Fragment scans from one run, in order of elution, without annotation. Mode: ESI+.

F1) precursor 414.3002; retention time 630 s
strong (>30%): 81.0790 102.1010 123.0390 133.0600 158.0900 202.1250 203.2091 285.1790 321.1371 339.2451

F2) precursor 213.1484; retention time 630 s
strong (>30%): 54.9450 56.9460 68.9650 81.0601 109.0721 111.1050 131.0460 149.0040 157.1390 184.9760

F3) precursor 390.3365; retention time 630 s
strong (>30%): 390.3321
medium (5-30%): 84.0330 102.0071 123.1451 183.9980 202.0480 285.0561 290.0140 290.3390 372.2751

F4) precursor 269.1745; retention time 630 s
strong (>30%): 98.9861
medium (5-30%): 54.9350 56.9680 69.0880 71.0120 81.0510 83.0900 85.0530 137.1020
weak (<5%): 251.0630

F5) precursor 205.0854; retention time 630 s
strong (>30%): 163.9610 164.9680
weak (<5%): 107.0900 149.0811 163.0090 165.9650 178.1020 187.9521

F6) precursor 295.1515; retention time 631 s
strong (>30%): 225.0331
medium (5-30%): 56.9901 72.9530 91.0620 221.1570 227.0440 295.1480
weak (<5%): 85.0630 123.0581 277.1580

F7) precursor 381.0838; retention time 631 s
strong (>30%): 165.0450 216.9910 363.1960
medium (5-30%): 85.0950 102.1060 124.1251 202.0080 232.8561 321.2821 335.1570

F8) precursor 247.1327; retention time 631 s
strong (>30%): 56.9080 95.0390 109.0790 133.0731 159.0240 177.0541 187.0760 189.0251 191.0520 228.9840

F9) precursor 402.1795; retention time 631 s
strong (>30%): 99.0240 221.1420 222.0230 225.0211 226.0291 239.0550 239.9790 296.0951 300.0910
medium (5-30%): 149.0090

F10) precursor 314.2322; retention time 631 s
strong (>30%): 54.9230 85.0210 91.0510 92.0611 148.9410 149.9980 225.0660
medium (5-30%): 56.9991 123.1530 226.0410

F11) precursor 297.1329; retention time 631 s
strong (>30%): 80.9000 133.0650 134.0730 165.0260 165.9850 225.9811 226.9970 228.0650
medium (5-30%): 57.0121 280.2100

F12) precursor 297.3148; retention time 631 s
strong (>30%): 133.0341 227.0300
medium (5-30%): 54.9660 56.9740 73.0321 81.0501 91.0670 165.0400 225.0500 279.0300

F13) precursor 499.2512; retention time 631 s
strong (>30%): 102.0390 123.0380 184.0611 216.1251 285.2200 392.2130
medium (5-30%): 137.0800 201.9830 357.2120 439.1100

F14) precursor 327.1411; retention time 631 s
strong (>30%): 98.9800
medium (5-30%): 123.0080 152.9370 174.9860 215.0840 233.0410 250.9120 309.0840
weak (<5%): 95.0920 121.1210

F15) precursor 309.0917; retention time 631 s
strong (>30%): 58.9441 123.0611
medium (5-30%): 56.9510 80.9501 95.1061 120.9820 145.0950 193.1571 213.0650 291.1610

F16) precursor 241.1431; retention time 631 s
strong (>30%): 54.9410 57.0350 69.0121 83.0720 95.0480 97.0940 105.0310 111.0380 213.0410 223.0680

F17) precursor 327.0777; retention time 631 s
strong (>30%): 99.0710 221.0840 224.9760 239.0381
medium (5-30%): 80.9890 85.1131 123.1180 144.9430 202.0831 228.0940

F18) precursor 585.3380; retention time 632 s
strong (>30%): 585.3331
medium (5-30%): 84.0591 102.0660 123.1040 183.9960 202.0540 216.1261 371.1031 385.2660 485.3260

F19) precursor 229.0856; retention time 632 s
strong (>30%): 100.0281 108.0581
medium (5-30%): 54.9870 66.9560 68.9670 95.1200 96.0930 109.1470 114.0650 115.0780

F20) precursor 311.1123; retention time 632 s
strong (>30%): 221.0990 225.0130 239.0450
medium (5-30%): 56.9330 73.0360 91.0441 146.9791 226.9610 237.0930 251.1900

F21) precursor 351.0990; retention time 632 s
strong (>30%): 81.0641 100.9650 102.0170 123.1620 143.0620 184.1371 193.0801 202.1611 302.2210 334.7660

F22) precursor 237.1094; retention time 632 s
strong (>30%): 56.9190 58.9901 107.1010 121.0311 135.0650 163.0700 177.0701 179.0520 181.1340 219.1580

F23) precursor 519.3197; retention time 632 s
strong (>30%): 102.0741 299.1450 483.3230
medium (5-30%): 123.1480 136.1471 149.0041 166.9550 375.7151 376.1240 419.2890

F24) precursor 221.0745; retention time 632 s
strong (>30%): 73.0301 91.0120
medium (5-30%): 56.9551 95.0551 137.1050 161.0380 163.9650 165.0240 179.2121
weak (<5%): 75.0051

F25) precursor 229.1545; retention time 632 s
strong (>30%): 100.1151
medium (5-30%): 54.8981 66.9950 69.0610 88.0580 95.1211 108.0370 109.0191 114.1510 115.0330

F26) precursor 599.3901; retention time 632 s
strong (>30%): 102.0630 119.0581 123.0540 183.8880 202.1021 246.1380 334.7320 447.8881 476.2380 498.2450

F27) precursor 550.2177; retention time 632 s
strong (>30%): 221.0561 222.0731 222.9040 224.0171 225.1260 226.9780 239.1200 240.0530 240.9380 242.0880

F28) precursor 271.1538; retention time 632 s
strong (>30%): 56.9490 81.0820 88.0280 130.0571 142.0990 196.9250
medium (5-30%): 55.0121 109.1401 123.0400 169.0470

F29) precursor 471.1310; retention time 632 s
strong (>30%): 102.0810 133.0531 371.1980 453.1690
medium (5-30%): 184.2231 208.9880 331.1360 424.3401 434.9740 454.1690

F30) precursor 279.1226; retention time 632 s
strong (>30%): 148.9241
medium (5-30%): 56.9450
weak (<5%): 59.0160 86.9611 95.1230 121.1520 133.0950 201.1440 218.9040 219.2120

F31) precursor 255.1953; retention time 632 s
strong (>30%): 57.0061 109.1441 195.1670
medium (5-30%): 68.9940 95.0440 123.1300 139.0520 149.1140 151.0700 167.0450

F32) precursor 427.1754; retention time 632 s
strong (>30%): 203.1671
medium (5-30%): 56.9390 71.0171 121.1090 139.1080 185.1481
weak (<5%): 81.0520 97.1030 149.0370 202.2120

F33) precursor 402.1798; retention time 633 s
strong (>30%): 71.0321 223.0811 226.2200 226.7870 227.0951 228.0600 241.0800 242.0371 298.1260 387.1911

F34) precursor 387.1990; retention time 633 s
strong (>30%): 223.1350 225.0921 227.0110 239.0430 241.0350 301.0500 387.1971
medium (5-30%): 73.0421 148.9671 221.0600

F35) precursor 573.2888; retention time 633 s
strong (>30%): 81.0551 84.0630 122.9500 184.1810 202.0800 284.2761 477.6740 478.3580 485.2331 501.9371

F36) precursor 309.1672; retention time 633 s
strong (>30%): 58.9530 123.0390
medium (5-30%): 56.9791 109.0081 116.9861 121.1451 127.1120 145.0780 249.0480 291.0160

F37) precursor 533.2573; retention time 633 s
strong (>30%): 167.0570 221.0780 225.0201 239.0121 299.1440
medium (5-30%): 73.0020 123.1500 148.9790 211.0250 515.1850

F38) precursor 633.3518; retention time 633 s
strong (>30%): 202.0870 216.0810 325.7860 383.3010 419.3860 432.7371
medium (5-30%): 123.0461 284.1640 426.2300 526.3240

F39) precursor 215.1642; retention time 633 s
strong (>30%): 121.0510
medium (5-30%): 54.9300 56.9291 95.1020 100.0471 109.1280 159.0870 167.9980 180.0510 187.1820

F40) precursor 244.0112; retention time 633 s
strong (>30%): 54.9030 83.0500 159.9560 180.1020 226.1281
medium (5-30%): 72.9890 81.0550 84.9760 102.0721 163.1100

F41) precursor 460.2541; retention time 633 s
strong (>30%): 123.1120 149.1160 167.0511 216.0750 225.1680 226.0080 239.0480 240.0481 246.0300 300.0431

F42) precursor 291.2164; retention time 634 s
strong (>30%): 56.9350 105.0070 120.9960 197.0791
medium (5-30%): 84.0500 123.0701 135.0720 213.1010 230.9960 273.2501

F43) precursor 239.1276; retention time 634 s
strong (>30%): 72.9620 91.0890 221.0010
medium (5-30%): 57.0540 89.1040 95.0580 104.9930 123.0210 179.0550 193.1400

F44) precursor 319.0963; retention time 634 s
strong (>30%): 98.9790 120.9301 225.0660
medium (5-30%): 81.0090 109.1040 123.1180 144.9320 258.9641 272.9281 301.3150

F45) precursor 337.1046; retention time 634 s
strong (>30%): 82.9370
medium (5-30%): 81.0411 87.0110 123.0970 147.0131 150.9660 174.9600 202.0600 277.1930 319.0811

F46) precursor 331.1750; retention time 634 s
strong (>30%): 98.9781
medium (5-30%): 54.9130 81.0060 117.1350 176.9731 201.0040 229.0090 271.1161 285.1940 313.0290

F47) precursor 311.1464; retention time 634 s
strong (>30%): 221.0130 225.0760 238.9870
medium (5-30%): 56.9380 72.9611 91.0350 123.0510 250.9881
weak (<5%): 226.9400 237.1371

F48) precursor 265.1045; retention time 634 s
strong (>30%): 56.9530 80.8931 121.0081 123.0960 125.0570 135.0730 148.9921 189.2220 223.1070 247.1221

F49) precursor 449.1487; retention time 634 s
strong (>30%): 337.0880 393.0821
medium (5-30%): 119.1060
weak (<5%): 57.0150 83.0641 120.0450 133.0610 135.0161 363.0220 414.1420

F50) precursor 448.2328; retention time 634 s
strong (>30%): 119.0601 133.0701 134.0331 135.0820
medium (5-30%): 68.9920 98.9750 117.0900 120.1170 149.0810 150.9630

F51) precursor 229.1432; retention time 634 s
strong (>30%): 100.1311
medium (5-30%): 54.8951 66.9891 69.0041 83.0100 95.0350 108.0691 109.0930 113.9760 115.0660

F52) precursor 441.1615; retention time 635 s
strong (>30%): 99.0831 352.1690
medium (5-30%): 102.0411 123.1150
weak (<5%): 81.0140 119.0791 125.1031 133.1210 184.1141 353.0150

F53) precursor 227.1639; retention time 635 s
strong (>30%): 72.9510
medium (5-30%): 57.0350 69.0191 95.0380 97.1000 107.0760 109.1180 121.0370 123.1580 149.1111

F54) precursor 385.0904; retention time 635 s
strong (>30%): 221.0961 224.9960 238.9890
medium (5-30%): 73.0210 98.9920 102.0861 148.9341 166.9790 202.0741 299.0360

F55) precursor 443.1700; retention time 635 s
strong (>30%): 221.0851 239.0201
medium (5-30%): 73.0161 123.0750 133.0470 149.0300 166.9500 285.0250 298.9380 354.9480

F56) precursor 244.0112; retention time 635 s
strong (>30%): 54.9120 83.0791 84.0380 98.9580 145.0440 161.0330 162.9680 204.0910 217.0690 227.1550

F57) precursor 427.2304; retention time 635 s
strong (>30%): 203.1071
medium (5-30%): 71.1001 121.1210 139.1230 185.1190
weak (<5%): 97.0640 133.0600 149.0690 157.0390 202.2030

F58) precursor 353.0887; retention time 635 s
strong (>30%): 99.0510 164.9260 188.9931
medium (5-30%): 57.0120 81.0501 123.0720 134.9320 230.1880 292.9390 335.3611

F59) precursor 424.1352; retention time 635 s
strong (>30%): 99.0351 123.1200
medium (5-30%): 83.9110 102.0560 142.9701 202.0350 215.7950 284.0941 284.9310 346.0300

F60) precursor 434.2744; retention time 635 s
strong (>30%): 120.0270 123.1550 143.0511 202.0590 234.1570 285.1030 291.2730 399.1550 416.2530
medium (5-30%): 133.0500

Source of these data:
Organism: Homo sapiens
Instrument: Orbitrap Eclipse
Material: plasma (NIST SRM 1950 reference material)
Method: MS/MS in quadrupole linear ion trap
Study: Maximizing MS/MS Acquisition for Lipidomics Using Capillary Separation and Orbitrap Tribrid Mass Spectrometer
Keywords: lipidomics, nanoLC, tribrid instrument
